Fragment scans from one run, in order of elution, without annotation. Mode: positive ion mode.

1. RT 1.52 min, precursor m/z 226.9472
108.986	19
109.099	14
116.049	9
123.084	11
125.070	12
133.061	23
139.060	16
141.150	12
155.056	24
158.965	100
159.967	11
166.121	11
170.136	9
224.128	14

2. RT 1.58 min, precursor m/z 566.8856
158.964	41
175.034	21
204.060	35
226.952	100
250.114	11
251.138	7
255.067	10
273.082	11
283.107	9
294.940	7
303.097	10
324.153	8
362.930	15
435.194	12

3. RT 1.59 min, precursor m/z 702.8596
175.035	32
204.059	65
226.952	100
250.118	70
264.132	20
283.104	21
311.010	23
327.089	22
362.924	28
441.231	20
441.297	79
464.096	22
471.219	37
700.349	23

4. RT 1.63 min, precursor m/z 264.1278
96.042	16
98.059	18
104.052	13
107.048	100
110.071	31
113.070	16
120.080	26
130.049	18
136.075	50
154.073	14
155.081	19
167.082	31
195.076	23
261.125	15

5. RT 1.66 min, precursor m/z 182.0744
97.967	64
101.002	100
106.063	17
109.075	22
110.085	16
117.069	19
118.065	18
120.080	21
121.075	24
122.082	16
122.101	15
123.091	52
134.097	20
163.060	18

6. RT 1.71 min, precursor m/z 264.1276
96.043	9
98.059	12
107.048	100
108.051	18
110.070	27
113.070	11
119.048	8
120.081	12
132.101	10
136.075	39
142.049	9
154.073	24
155.081	13
198.112	9

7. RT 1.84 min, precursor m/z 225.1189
95.059	14
96.079	22
110.070	17
113.033	35
113.106	52
118.063	12
119.049	13
125.072	14
136.074	27
141.101	100
165.055	11
169.098	16
211.107	11
212.118	17

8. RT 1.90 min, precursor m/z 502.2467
102.054	19
132.101	22
187.108	100
197.129	17
199.072	11
217.081	22
225.123	24
227.066	8
242.150	9
243.134	14
244.093	11
244.128	10
245.078	11
261.145	18

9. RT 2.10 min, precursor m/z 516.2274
102.054	6
116.069	4
127.086	4
132.102	5
136.075	5
155.081	22
187.107	5
205.081	7
259.108	7
261.123	33
286.102	4
302.135	100
303.137	14
304.138	4

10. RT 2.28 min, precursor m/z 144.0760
98.049	12
101.014	10
103.052	29
105.044	12
105.067	10
115.053	70
117.057	84
117.068	76
118.061	49
122.063	11
128.119	14
130.028	10
142.063	19
144.079	100

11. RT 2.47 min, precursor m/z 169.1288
95.062	8
96.084	5
97.094	6
103.053	18
107.059	15
108.067	28
109.072	11
111.985	30
120.080	9
121.075	100
122.082	28
144.079	11
149.069	9
153.995	10

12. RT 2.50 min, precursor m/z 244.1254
103.053	27
110.070	26
110.096	12
118.065	12
120.080	100
129.068	16
129.101	14
130.064	86
154.072	19
155.028	12
156.079	29
157.046	15
170.061	11
181.096	11

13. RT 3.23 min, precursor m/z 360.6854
110.070	55
116.070	100
117.073	5
129.101	36
156.077	12
166.062	5
181.097	6
227.067	5
239.145	5
251.151	11
253.128	6
289.158	17
355.159	5
360.687	68

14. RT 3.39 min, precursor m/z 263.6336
103.053	34
104.052	25
107.048	11
110.070	34
116.069	17
120.080	100
121.083	15
128.070	11
129.101	19
130.064	32
142.064	11
170.059	33
175.086	38
191.086	11

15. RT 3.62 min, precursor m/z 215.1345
96.079	35
98.060	33
99.007	52
103.053	48
124.074	45
128.061	36
167.063	44
169.099	29
170.096	34
172.088	29
189.071	41
191.084	100
192.094	66
211.145	43

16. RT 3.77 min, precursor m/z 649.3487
133.060	5
227.139	15
298.176	8
314.170	16
459.244	8
618.845	14
619.346	9
632.326	6
640.839	100
641.341	61
641.842	23
642.344	7
647.324	6
649.352	30

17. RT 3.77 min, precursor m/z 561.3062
116.069	5
157.133	4
201.123	4
217.118	100
218.122	10
231.098	17
316.186	5
318.202	3
330.202	7
344.182	8
499.605	5
499.938	6
558.326	4
561.306	13

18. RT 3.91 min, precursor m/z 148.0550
97.965	7
98.969	6
99.987	13
101.024	6
103.028	8
103.053	100
104.055	13
105.068	6
116.049	21
117.066	10
124.060	8
131.048	24
135.029	8
143.069	9

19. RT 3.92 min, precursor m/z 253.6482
103.053	5
110.070	9
114.091	100
120.080	14
128.106	5
130.063	4
130.084	4
132.080	6
140.069	4
142.086	18
185.165	5
188.174	5
193.133	8
213.159	5

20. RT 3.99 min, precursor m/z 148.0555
95.049	25
95.063	25
100.933	18
102.045	18
103.053	100
105.045	20
105.071	18
116.049	18
118.067	22
128.047	25
131.041	18
132.079	18
132.961	18
142.053	22

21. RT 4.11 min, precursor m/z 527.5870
183.150	2
211.144	6
213.123	3
217.118	7
308.196	3
314.171	100
315.174	21
316.177	3
354.076	5
521.588	5
521.919	4
524.307	57
525.310	23
527.591	10

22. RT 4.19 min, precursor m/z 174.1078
95.057	9
97.062	9
104.053	10
106.063	9
117.057	9
118.063	9
127.053	16
128.061	27
130.064	13
132.041	26
132.100	100
133.048	11
133.107	11
155.063	15

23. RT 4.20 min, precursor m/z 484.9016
116.070	10
211.144	13
217.119	100
218.121	13
244.129	37
245.115	66
318.165	9
341.181	35
376.187	10
478.899	16
479.234	13
482.251	16
482.296	13
484.905	34

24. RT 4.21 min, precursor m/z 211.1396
98.059	72
110.059	5
112.026	7
114.090	31
127.086	7
137.071	6
138.127	49
139.130	5
153.065	16
154.073	100
155.078	11
155.154	20
183.149	35
194.117	4

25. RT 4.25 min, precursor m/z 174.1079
95.058	24
104.048	27
115.053	46
118.063	29
121.073	29
128.048	100
128.061	26
129.055	24
130.062	30
132.040	24
132.101	74
135.089	38
136.098	37
153.034	22

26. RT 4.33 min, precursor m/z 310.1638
104.052	90
120.080	15
129.101	19
130.085	15
147.112	30
155.081	7
186.123	6
201.123	12
217.133	23
226.155	12
244.165	100
245.129	11
245.148	8
245.169	12

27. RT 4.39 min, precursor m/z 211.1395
98.059	100
99.063	5
110.059	7
114.090	67
115.093	5
127.086	11
138.127	53
139.130	6
153.065	6
154.073	39
155.154	10
166.123	6
183.149	27
194.118	7

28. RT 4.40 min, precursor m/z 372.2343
112.086	2
126.102	4
159.091	5
188.070	8
205.097	4
230.165	3
256.194	2
279.198	33
279.699	10
280.201	2
301.234	2
342.714	2
363.725	2
372.237	100

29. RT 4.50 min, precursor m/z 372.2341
116.070	2
126.102	3
129.101	3
159.091	6
188.070	7
205.097	3
223.157	3
225.170	2
226.155	2
244.165	2
270.193	2
279.197	33
279.700	8
372.237	100

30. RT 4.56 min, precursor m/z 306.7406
110.071	15
114.090	100
116.069	26
120.080	16
129.102	14
142.086	92
169.134	18
171.149	19
174.055	18
185.164	32
188.176	50
197.128	25
213.160	61
287.244	12

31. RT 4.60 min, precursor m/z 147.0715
100.998	19
102.971	7
103.054	100
104.051	6
107.898	6
114.092	23
115.053	12
116.906	15
117.057	22
118.065	10
128.057	28
131.057	19
143.071	9
144.075	9

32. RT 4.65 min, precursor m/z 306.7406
114.090	100
115.093	7
142.086	86
143.089	6
167.082	7
171.149	44
183.149	23
188.176	23
195.076	7
199.144	12
211.145	9
212.103	28
213.160	15
301.259	21

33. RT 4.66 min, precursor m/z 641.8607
133.060	3
227.139	12
298.176	7
413.239	3
567.325	3
611.357	17
611.858	10
612.359	4
624.839	5
633.351	100
633.853	64
634.354	23
634.855	6
641.864	28

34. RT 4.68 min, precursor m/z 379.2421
112.086	2
126.102	3
159.092	5
188.071	7
205.097	3
230.165	4
239.186	2
256.213	2
284.208	2
286.206	31
286.707	9
349.721	2
370.733	2
379.245	100

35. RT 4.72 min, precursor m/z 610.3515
169.133	30
183.149	17
197.128	59
211.144	16
212.103	18
213.123	100
217.118	16
229.154	80
286.175	25
296.197	53
379.245	12
395.264	27
607.380	12
610.355	28

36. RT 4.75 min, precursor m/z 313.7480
114.090	93
115.093	6
142.085	100
143.089	7
150.129	6
171.149	6
185.165	20
188.176	29
196.133	9
213.159	49
220.168	8
227.175	6
301.260	12
313.752	13

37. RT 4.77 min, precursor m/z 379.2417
112.086	2
126.102	3
130.065	2
159.091	5
188.071	7
205.097	3
230.164	4
256.214	2
263.202	2
286.206	31
286.707	10
349.721	2
370.732	2
379.245	100

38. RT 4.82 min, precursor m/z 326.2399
98.059	31
102.053	8
114.090	13
120.065	15
120.080	100
149.099	9
153.065	7
154.073	49
155.116	8
200.140	18
217.134	12
229.155	16
245.128	86
246.132	22

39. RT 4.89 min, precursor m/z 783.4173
126.054	4
200.139	10
211.144	5
228.134	5
248.124	7
308.197	12
312.191	4
325.186	4
409.245	5
458.260	6
555.313	100
556.312	26
557.315	5
783.428	8

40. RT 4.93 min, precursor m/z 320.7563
103.122	12
114.090	86
115.094	5
142.086	100
143.089	8
185.165	26
196.133	9
202.191	37
213.160	50
214.163	6
220.168	6
227.175	7
315.275	18
320.759	26

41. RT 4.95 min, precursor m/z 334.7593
100.074	5
114.090	100
115.094	7
131.128	5
142.086	89
143.089	6
185.165	40
186.168	4
213.160	47
214.164	6
230.197	16
326.245	41
327.248	7
334.763	15

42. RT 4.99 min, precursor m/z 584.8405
116.070	23
183.149	44
211.144	89
229.155	36
235.156	15
263.149	98
326.172	27
326.207	100
360.202	16
445.293	19
473.285	84
474.291	14
576.330	53
576.830	28

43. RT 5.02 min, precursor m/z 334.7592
100.075	5
114.090	100
115.093	6
131.129	5
142.085	87
143.089	6
185.165	48
186.168	5
213.160	54
214.164	7
230.197	19
326.245	52
327.248	10
334.763	24

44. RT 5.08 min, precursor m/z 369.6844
116.070	38
120.079	45
133.060	21
155.081	46
183.149	29
213.086	52
217.134	17
229.155	11
230.113	100
245.128	17
252.133	11
302.150	14
337.223	34
365.218	19

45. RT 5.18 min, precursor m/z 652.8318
116.069	6
211.144	6
217.133	6
226.117	7
229.156	10
244.128	15
326.170	7
326.207	74
327.209	11
343.197	24
344.202	6
427.254	100
428.258	17
652.836	11

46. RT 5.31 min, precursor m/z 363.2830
114.090	22
116.070	53
142.086	42
185.164	20
188.144	11
188.176	17
213.160	40
249.090	12
289.154	16
316.166	100
317.169	23
326.244	38
345.146	10
363.283	12

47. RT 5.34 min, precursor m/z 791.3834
116.070	16
217.134	18
229.154	24
244.133	11
245.128	39
326.207	42
327.211	10
332.158	12
358.172	16
360.193	10
479.213	100
480.216	27
788.416	16
791.385	28

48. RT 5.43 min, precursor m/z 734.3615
116.069	5
120.080	8
147.076	5
229.154	9
233.128	7
244.129	80
245.128	15
261.123	13
326.208	6
326.243	8
408.190	7
428.214	6
604.309	6
734.366	100

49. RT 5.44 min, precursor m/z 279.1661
162.054	25
163.051	17
175.050	76
189.066	55
191.085	50
192.092	100
193.097	17
202.078	28
203.085	26
204.091	15
205.100	21
220.088	98
231.113	75
277.117	26

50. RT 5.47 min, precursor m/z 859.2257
136.061	71
137.064	4
232.082	2
348.070	100
349.073	12
350.074	2
410.025	4
540.035	8
859.229	5

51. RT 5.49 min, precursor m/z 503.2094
130.064	9
146.060	2
156.081	3
159.092	3
183.091	13
184.075	49
185.078	5
188.070	7
229.097	100
230.100	12
257.092	4
283.144	4
328.165	3
503.213	4

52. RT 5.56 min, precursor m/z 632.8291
147.076	10
229.155	26
244.129	100
245.131	12
326.208	21
337.223	9
358.139	7
360.191	32
365.217	13
530.298	13
609.337	15
625.863	12
626.366	11
629.360	10

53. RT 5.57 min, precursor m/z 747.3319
129.101	11
147.112	11
155.081	14
217.133	9
226.155	12
229.155	55
232.062	7
244.165	100
245.129	8
245.168	10
357.111	30
369.111	8
530.295	13
747.334	75

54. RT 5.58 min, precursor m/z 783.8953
217.133	28
229.154	100
235.143	33
244.129	66
245.129	33
263.139	21
360.192	25
530.297	76
530.776	23
531.299	27
652.835	56
653.336	41
653.837	21
783.899	61

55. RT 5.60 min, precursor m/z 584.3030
116.069	11
120.080	6
147.076	12
212.102	10
227.103	6
229.154	52
244.129	100
245.131	14
280.132	6
331.175	9
359.174	7
360.191	15
512.285	6
584.302	9

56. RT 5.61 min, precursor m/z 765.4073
147.076	5
155.081	9
183.150	7
211.143	8
229.154	37
248.124	13
308.162	7
308.196	15
409.245	17
458.261	8
530.296	12
531.300	6
555.313	100
556.317	24

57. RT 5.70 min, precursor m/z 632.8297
116.069	20
217.133	13
229.154	55
244.129	100
245.129	22
256.128	12
263.137	15
326.207	25
360.192	39
361.195	11
375.202	14
403.195	11
609.339	11
618.348	12

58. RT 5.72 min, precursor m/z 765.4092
116.069	51
183.148	25
211.144	52
226.119	44
229.154	100
230.113	29
308.197	32
326.206	40
341.146	24
358.171	48
360.190	44
427.253	30
555.311	49
556.302	71

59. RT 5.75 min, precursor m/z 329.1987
120.080	62
166.086	26
169.133	19
171.149	67
184.139	34
197.128	23
198.135	8
199.144	100
200.147	10
263.139	37
280.202	8
296.197	18
298.212	34
324.192	10

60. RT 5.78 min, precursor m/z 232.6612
103.055	68
104.026	76
105.048	57
110.095	62
119.018	54
129.101	78
133.065	98
162.054	59
173.061	89
181.097	62
190.085	100
191.121	59
197.096	57
215.107	62

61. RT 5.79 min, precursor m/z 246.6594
98.059	50
103.052	60
105.033	30
115.055	34
120.079	100
130.065	31
133.065	54
144.078	27
147.079	26
149.060	49
154.072	29
159.047	37
190.085	44
232.132	78

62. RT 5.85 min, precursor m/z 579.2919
116.069	6
169.097	4
212.102	11
229.155	100
230.113	4
230.157	14
309.143	4
326.207	31
327.212	4
440.250	11
513.749	4
570.784	17
571.286	9
579.297	12

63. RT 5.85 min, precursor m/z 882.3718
232.133	4
250.144	15
251.147	3
407.182	6
425.192	100
426.195	22
427.197	4

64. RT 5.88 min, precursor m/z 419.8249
116.070	8
149.023	16
149.059	5
159.043	5
176.057	6
215.106	24
229.154	5
232.133	53
233.118	15
250.144	100
274.071	5
390.155	12
407.181	38
408.165	17

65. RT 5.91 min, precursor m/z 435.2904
116.069	14
143.117	29
171.113	26
213.159	10
229.155	8
258.145	8
270.181	10
275.172	10
320.237	16
388.255	12
413.277	100
413.778	45
414.278	11
435.295	58

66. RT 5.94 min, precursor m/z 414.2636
116.070	22
149.023	24
159.091	15
188.071	12
233.136	21
250.144	13
251.148	23
281.115	19
321.149	22
321.226	22
348.159	31
394.165	41
410.202	22
414.266	100

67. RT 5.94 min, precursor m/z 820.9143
120.080	16
133.060	19
226.118	29
233.165	45
261.160	41
326.207	23
341.143	14
358.172	100
359.174	16
360.191	47
407.180	30
507.261	14
770.363	15
818.440	14

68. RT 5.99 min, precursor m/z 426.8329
169.134	46
171.113	46
197.128	66
199.108	72
263.139	93
280.166	21
296.197	41
298.176	100
299.179	16
360.192	33
369.250	18
395.266	16
397.245	82
398.247	18

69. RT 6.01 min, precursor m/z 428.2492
171.113	12
197.128	20
199.108	22
263.139	100
264.142	13
296.197	23
297.187	57
297.688	19
298.176	50
360.191	63
369.250	12
395.265	14
397.244	63
398.247	14

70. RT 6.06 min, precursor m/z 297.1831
103.054	10
105.033	10
105.071	11
109.063	12
120.080	100
129.100	15
150.090	49
157.064	72
205.102	17
214.790	10
220.087	12
221.094	14
225.791	10
277.095	11

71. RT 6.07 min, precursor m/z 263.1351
103.053	14
105.071	14
116.070	10
120.080	100
143.084	10
154.067	11
170.101	13
188.145	19
191.085	14
192.092	17
193.094	17
195.106	10
220.086	12
261.157	12

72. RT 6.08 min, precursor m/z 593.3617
116.069	75
120.080	32
129.102	24
130.049	24
183.149	32
215.139	27
229.155	94
231.112	23
236.140	23
244.129	28
310.105	27
326.207	100
360.192	24
589.340	22

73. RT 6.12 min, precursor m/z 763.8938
116.069	20
126.054	7
147.076	17
204.088	23
229.154	18
244.129	100
245.133	10
263.139	12
274.092	18
326.206	25
360.191	51
361.196	12
656.324	9
763.898	7

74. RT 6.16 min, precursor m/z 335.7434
129.102	29
130.085	28
147.112	64
171.149	100
172.152	10
185.165	56
190.032	14
199.144	39
213.159	51
216.012	20
260.197	83
261.200	12
273.032	13
293.059	11

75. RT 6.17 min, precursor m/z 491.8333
116.069	10
131.117	6
147.112	6
185.128	37
213.159	8
256.201	10
258.144	6
275.171	8
284.196	16
355.272	8
383.264	9
388.255	13
487.323	7
491.836	100

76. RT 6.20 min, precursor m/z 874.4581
116.069	36
134.071	34
211.142	58
229.155	42
247.154	26
275.151	26
326.207	47
360.192	30
408.188	41
521.272	42
549.265	100
550.269	35
600.348	35
874.459	68

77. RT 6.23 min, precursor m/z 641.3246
116.070	28
120.080	14
131.048	11
136.075	22
159.091	21
183.149	15
211.143	13
217.134	19
229.155	100
230.158	20
285.171	13
313.164	14
326.208	54
327.212	20

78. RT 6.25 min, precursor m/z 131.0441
95.047	7
102.045	8
103.053	100
104.056	11
105.043	18
106.046	2

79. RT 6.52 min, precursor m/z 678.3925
116.070	21
183.149	24
185.108	19
211.144	39
212.118	72
213.122	12
229.156	19
240.113	14
325.202	47
326.206	36
353.197	100
354.199	19
563.333	14
678.395	48

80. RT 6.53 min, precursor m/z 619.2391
116.070	69
183.150	9
217.133	12
229.154	52
232.063	38
245.129	9
260.058	19
268.202	15
326.207	68
327.211	9
329.116	13
357.111	100
358.114	30
359.110	9

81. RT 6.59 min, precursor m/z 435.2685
105.031	24
112.085	17
116.069	28
117.073	21
120.082	16
143.117	16
159.091	19
188.070	21
221.128	31
229.154	40
300.123	17
320.237	52
413.276	100
433.203	15

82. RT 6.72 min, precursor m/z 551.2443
215.106	14
229.155	20
232.132	9
251.137	18
305.090	9
323.101	11
326.209	6
390.152	7
420.153	18
438.162	28
439.166	7
533.236	36
534.240	7
551.247	100

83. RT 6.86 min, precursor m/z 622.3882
120.080	30
147.112	9
213.123	15
229.155	13
233.165	32
258.144	8
275.172	19
326.207	11
359.089	8
388.255	20
492.317	19
492.818	8
548.856	9
622.390	100

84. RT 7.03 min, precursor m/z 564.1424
120.081	85
130.050	49
133.060	42
229.154	35
233.163	32
282.169	41
283.121	100
300.181	24
308.126	31
309.136	31
310.144	54
317.208	43
336.121	26
337.129	55

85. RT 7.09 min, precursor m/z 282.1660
105.032	8
120.079	9
149.131	7
190.077	9
191.085	65
192.093	100
193.096	16
202.079	11
203.085	27
204.092	19
205.100	9
219.081	11
220.088	98
221.092	17

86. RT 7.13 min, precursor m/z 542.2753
116.070	100
117.073	6
136.074	17
183.149	15
213.086	6
229.155	13
284.160	8
326.207	6
337.223	10
365.219	8
367.204	7
437.214	6
475.219	6
528.281	10

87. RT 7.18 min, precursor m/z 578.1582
134.026	76
145.059	11
220.097	23
282.111	10
283.120	100
284.126	40
299.073	39
309.137	12
310.143	11
342.115	56
343.118	14
370.111	30
445.142	58
446.146	19

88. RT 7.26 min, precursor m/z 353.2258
103.054	7
120.082	7
128.070	6
129.069	7
133.103	7
159.051	7
167.000	7
191.090	6
207.078	7
213.080	11
223.077	8
253.103	7
325.134	7
353.229	100

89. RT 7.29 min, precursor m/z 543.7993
116.070	100
138.127	38
183.147	8
188.144	8
211.144	8
229.155	48
230.160	8
233.138	9
261.135	12
285.196	27
313.189	7
358.186	7
444.282	8
541.337	20

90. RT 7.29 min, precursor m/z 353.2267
116.070	13
136.973	22
150.950	10
155.045	15
158.060	11
158.098	12
185.006	15
194.000	17
225.109	12
237.147	11
297.071	12
345.128	11
351.188	28
353.230	100

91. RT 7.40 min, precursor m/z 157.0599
102.045	6
103.054	3
113.070	2
115.054	6
117.069	3
126.046	5
127.053	18
128.061	100
129.043	3
129.067	21
145.063	3
155.060	22

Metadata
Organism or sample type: Photorhabdus or Xenorhabdus
Acquired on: impact
Preparation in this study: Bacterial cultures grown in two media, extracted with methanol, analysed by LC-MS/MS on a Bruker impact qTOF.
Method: Bruker impact qTOF LC-MS/MS
Extract: methanol
Material: bacterial culture extract
Study: PhotoXeno Thai screen
Repository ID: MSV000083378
